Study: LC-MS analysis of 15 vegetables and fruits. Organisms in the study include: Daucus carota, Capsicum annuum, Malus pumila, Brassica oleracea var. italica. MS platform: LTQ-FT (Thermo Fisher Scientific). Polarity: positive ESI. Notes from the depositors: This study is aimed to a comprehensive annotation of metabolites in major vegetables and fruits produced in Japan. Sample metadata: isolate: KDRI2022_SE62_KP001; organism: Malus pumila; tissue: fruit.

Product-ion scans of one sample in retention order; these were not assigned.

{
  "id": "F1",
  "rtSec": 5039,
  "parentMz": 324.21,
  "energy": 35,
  "MZ": [211.99,268.13],
  "ab": [4,100]
}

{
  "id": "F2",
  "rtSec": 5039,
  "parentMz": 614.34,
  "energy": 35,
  "MZ": [193.07,227.25,281.20,305.46,307.35,337.06,352.17,355.92,367.45,412.58,425.22,435.85,526.48,542.47,568.11,570.60,572.24,573.35,595.66,596.50,597.27,604.80],
  "ab": [11,12,13,14,23,15,79,13,15,18,24,14,26,12,16,16,19,19,100,68,41,19]
}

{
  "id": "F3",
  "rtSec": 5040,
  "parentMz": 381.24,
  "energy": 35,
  "MZ": [323.16,363.26],
  "ab": [4,100]
}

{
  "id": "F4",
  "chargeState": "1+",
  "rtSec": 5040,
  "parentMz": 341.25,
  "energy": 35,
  "MZ": [307.30,325.22],
  "ab": [8,100]
}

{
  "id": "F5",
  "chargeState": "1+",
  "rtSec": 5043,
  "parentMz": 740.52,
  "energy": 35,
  "MZ": [599.54,600.59],
  "ab": [100,24]
}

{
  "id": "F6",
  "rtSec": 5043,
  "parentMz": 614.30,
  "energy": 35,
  "MZ": [177.02,296.16,305.27,311.13,330.40,334.13,349.42,352.14,377.52,393.28,432.42,434.01,509.48,526.56,539.80,556.54,572.61,578.53,579.32,596.16,597.21,605.04],
  "ab": [7,7,11,13,11,15,8,9,8,10,7,9,10,9,7,16,25,7,14,100,15,27]
}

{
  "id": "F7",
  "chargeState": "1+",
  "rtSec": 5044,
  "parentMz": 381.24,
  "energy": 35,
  "MZ": [293.35,323.19,363.21],
  "ab": [3,4,100]
}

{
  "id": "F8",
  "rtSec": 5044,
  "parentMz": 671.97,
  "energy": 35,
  "MZ": [251.21,340.83,353.26,381.52,409.21,419.56,421.30,426.31,429.48,437.09,449.39,499.63,567.37,578.98,587.57,607.61,610.60,621.15,625.73,637.47,653.40,654.43],
  "ab": [23,19,23,18,20,18,39,21,18,38,22,25,69,26,22,26,18,29,18,18,100,53]
}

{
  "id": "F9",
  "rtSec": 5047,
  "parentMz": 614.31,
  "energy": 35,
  "MZ": [199.14,269.11,428.16,431.21,460.78,479.17,484.41,509.63,515.87,526.27,532.67,556.67,568.14,570.65,572.12,573.20,578.00,583.63,586.63,595.45,596.35,597.35],
  "ab": [17,19,29,32,21,30,27,19,37,24,29,20,39,22,42,48,23,23,32,27,100,36]
}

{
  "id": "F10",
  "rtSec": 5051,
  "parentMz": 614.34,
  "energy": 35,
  "MZ": [209.43,349.30,351.80,352.41,357.10,361.48,383.33,411.25,432.26,474.18,483.73,523.66,542.07,547.50,572.39,577.80,579.35,582.29,584.18,596.26,597.39,598.93],
  "ab": [25,57,29,30,35,33,29,48,38,27,42,40,25,34,75,55,42,53,29,100,99,27]
}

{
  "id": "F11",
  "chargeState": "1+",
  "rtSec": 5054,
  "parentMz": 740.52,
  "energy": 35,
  "MZ": [599.47],
  "ab": [100]
}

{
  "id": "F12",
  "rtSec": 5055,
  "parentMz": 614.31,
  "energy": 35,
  "MZ": [211.29,305.62,325.38,334.18,357.38,358.19,380.54,400.45,425.34,483.18,491.39,497.36,554.35,555.48,557.69,568.35,572.04,573.03,579.08,596.23,597.12,614.12],
  "ab": [10,9,11,11,9,9,11,23,11,11,17,12,30,31,19,11,9,28,18,100,20,11]
}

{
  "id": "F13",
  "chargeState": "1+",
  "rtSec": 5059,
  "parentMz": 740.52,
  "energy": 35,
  "MZ": [599.50],
  "ab": [100]
}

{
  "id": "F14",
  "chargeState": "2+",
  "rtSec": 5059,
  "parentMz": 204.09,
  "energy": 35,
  "MZ": [95.89,96.91,113.88,125.87,126.95,137.94,143.94,144.95,149.96,156.02,162.08,167.95,186.05],
  "ab": [21,4,74,54,5,30,61,7,10,25,3,100,45]
}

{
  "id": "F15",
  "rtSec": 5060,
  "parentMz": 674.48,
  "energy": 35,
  "MZ": [240.37,255.00,298.81,309.79,329.24,376.34,380.35,410.73,465.06,516.67,531.06,542.68,555.86,574.49,588.05,602.53,610.01,613.19,616.70,628.24,655.89,656.61],
  "ab": [19,49,26,22,17,16,26,16,27,19,21,22,17,19,19,28,22,31,21,31,100,86]
}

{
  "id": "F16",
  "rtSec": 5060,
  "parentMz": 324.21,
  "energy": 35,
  "MZ": [268.14],
  "ab": [100]
}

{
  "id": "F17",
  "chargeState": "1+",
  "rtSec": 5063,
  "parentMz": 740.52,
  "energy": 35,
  "MZ": [599.51],
  "ab": [100]
}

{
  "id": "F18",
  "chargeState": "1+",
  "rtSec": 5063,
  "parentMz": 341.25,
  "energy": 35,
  "MZ": [301.24,307.19,325.17],
  "ab": [3,5,100]
}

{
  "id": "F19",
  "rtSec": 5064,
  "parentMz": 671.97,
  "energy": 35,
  "MZ": [335.26,410.78,421.33,467.13,483.22,493.51,505.33,537.40,541.31,553.40,567.29,581.11,583.36,600.52,610.75,611.53,626.76,630.39,636.36,639.74,653.30,654.01],
  "ab": [12,12,12,12,26,14,12,16,20,13,33,16,13,16,14,13,16,12,29,25,100,21]
}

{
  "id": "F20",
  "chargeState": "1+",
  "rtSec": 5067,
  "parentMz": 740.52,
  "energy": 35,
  "MZ": [599.52,600.58],
  "ab": [100,31]
}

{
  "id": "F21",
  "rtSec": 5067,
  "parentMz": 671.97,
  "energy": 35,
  "MZ": [252.64,323.20,325.24,365.41,367.24,381.36,441.30,449.38,481.27,488.35,507.31,525.56,551.32,552.75,566.87,567.49,583.58,602.54,628.47,636.09,653.35,654.43],
  "ab": [22,20,23,20,25,21,23,31,23,33,33,22,31,35,34,24,29,24,24,67,100,70]
}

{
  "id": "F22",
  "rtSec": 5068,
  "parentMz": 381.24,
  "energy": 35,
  "MZ": [293.20,321.19,323.16,363.24,364.33],
  "ab": [4,4,6,100,4]
}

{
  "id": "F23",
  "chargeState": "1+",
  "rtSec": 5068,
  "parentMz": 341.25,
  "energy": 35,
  "MZ": [307.30,325.18],
  "ab": [8,100]
}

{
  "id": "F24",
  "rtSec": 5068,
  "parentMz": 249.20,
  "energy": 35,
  "MZ": [100.94,114.81,116.94,173.03,175.02,188.95,191.05,193.08,202.84,207.38,221.13,231.12],
  "ab": [7,29,10,100,8,7,4,4,4,4,3,17]
}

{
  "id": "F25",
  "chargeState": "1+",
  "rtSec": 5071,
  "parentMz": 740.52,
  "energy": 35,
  "MZ": [599.52,600.58],
  "ab": [100,28]
}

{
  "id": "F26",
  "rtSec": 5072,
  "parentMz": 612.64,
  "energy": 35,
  "MZ": [223.21,275.31,305.40,342.05,355.20,356.37,357.18,358.13,371.23,399.16,422.38,508.49,536.94,538.29,545.24,567.14,568.14,571.22,577.39,584.49,594.32,595.19],
  "ab": [28,15,17,18,21,27,92,15,24,23,17,18,20,16,15,23,17,21,23,18,100,32]
}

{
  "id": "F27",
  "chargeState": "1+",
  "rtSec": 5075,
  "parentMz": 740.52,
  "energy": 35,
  "MZ": [599.49,600.51],
  "ab": [100,27]
}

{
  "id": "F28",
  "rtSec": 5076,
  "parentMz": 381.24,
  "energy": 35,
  "MZ": [293.08,308.37,323.28,363.27],
  "ab": [3,5,4,100]
}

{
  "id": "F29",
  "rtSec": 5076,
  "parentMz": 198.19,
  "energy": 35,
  "MZ": [66.86,68.93,71.89,78.86,80.79,82.97,85.92,92.87,94.92,96.96,99.84,107.00,111.01,114.04,120.96,125.01,128.04,135.06,139.14,156.17,163.08,180.08],
  "ab": [21,43,18,26,38,88,20,72,46,100,27,58,31,27,61,22,26,20,13,21,15,25]
}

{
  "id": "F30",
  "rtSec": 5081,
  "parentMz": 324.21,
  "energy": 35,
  "MZ": [212.03,268.14],
  "ab": [4,100]
}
